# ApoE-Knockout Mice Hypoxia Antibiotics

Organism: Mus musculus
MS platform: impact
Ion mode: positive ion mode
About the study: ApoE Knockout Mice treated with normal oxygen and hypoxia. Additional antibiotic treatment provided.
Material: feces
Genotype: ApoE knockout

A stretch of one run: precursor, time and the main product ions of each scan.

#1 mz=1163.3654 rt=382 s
184.074 / 100.0
782.567 / 28.2
146.981 / 16.4
783.578 / 14.7
760.588 / 11.3
723.490 / 11.0
784.574 / 9.3
806.575 / 8.4
185.079 / 7.2
785.587 / 6.6

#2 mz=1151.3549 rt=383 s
184.073 / 100.0
782.568 / 23.6
760.584 / 13.4
783.567 / 12.5
146.982 / 10.5
768.555 / 10.5
761.591 / 9.9
723.491 / 6.9
756.545 / 6.9
697.488 / 6.6

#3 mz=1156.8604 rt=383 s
184.074 / 100.0
782.567 / 42.0
146.983 / 36.4
768.560 / 18.3
709.484 / 17.3
806.568 / 17.1
768.536 / 15.0
769.557 / 14.4
185.073 / 11.5
86.095 / 10.8

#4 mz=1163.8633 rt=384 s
184.074 / 100.0
782.569 / 22.2
146.983 / 15.2
780.552 / 8.9
760.582 / 8.5
806.570 / 8.0
783.561 / 7.6
784.587 / 6.9
723.486 / 6.3
623.507 / 6.0

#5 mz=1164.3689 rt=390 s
184.073 / 100.0
782.561 / 33.5
146.981 / 25.3
723.489 / 23.3
599.495 / 17.8
783.565 / 15.7
806.572 / 15.2
724.494 / 13.7
185.076 / 13.1
761.589 / 12.8

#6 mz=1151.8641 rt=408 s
184.074 / 100.0
782.562 / 39.1
760.526 / 15.5
783.561 / 13.8
761.589 / 13.6
724.494 / 11.8
760.582 / 11.5
723.495 / 10.4
599.499 / 9.7
784.581 / 8.9

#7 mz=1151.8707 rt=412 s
184.074 / 100.0
782.567 / 37.2
760.583 / 17.6
783.570 / 16.6
724.492 / 11.6
761.591 / 11.5
146.982 / 11.1
723.499 / 11.1
599.503 / 10.5
784.583 / 8.4

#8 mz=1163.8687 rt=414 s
184.074 / 100.0
782.570 / 47.1
783.566 / 36.3
146.983 / 34.5
760.587 / 22.1
723.497 / 19.9
784.578 / 18.7
761.584 / 14.4
599.502 / 13.0
577.509 / 9.7

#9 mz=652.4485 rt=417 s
218.154 / 100.0
435.300 / 81.6
436.306 / 33.7
219.159 / 18.8
264.264 / 7.4
282.287 / 6.7
437.305 / 6.3
265.270 / 6.2
268.263 / 4.7
184.072 / 4.1

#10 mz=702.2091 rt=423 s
184.074 / 100.0
355.071 / 78.6
339.288 / 40.9
356.072 / 25.3
300.062 / 23.4
223.065 / 22.2
359.029 / 20.8
299.062 / 19.1
285.006 / 17.9
146.982 / 17.5

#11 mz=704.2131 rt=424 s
184.074 / 100.0
339.288 / 25.3
355.069 / 24.8
146.983 / 18.0
225.042 / 17.4
299.064 / 16.5
360.027 / 16.2
359.028 / 15.5
223.066 / 13.7
207.032 / 11.7

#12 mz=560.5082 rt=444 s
523.465 / 100.0
252.269 / 73.3
264.271 / 73.3

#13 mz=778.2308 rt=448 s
146.983 / 100.0
184.073 / 81.6
599.495 / 52.1
723.491 / 49.9
355.070 / 38.5
577.516 / 33.4
299.063 / 31.7
164.989 / 21.4
223.065 / 21.0
285.010 / 20.3
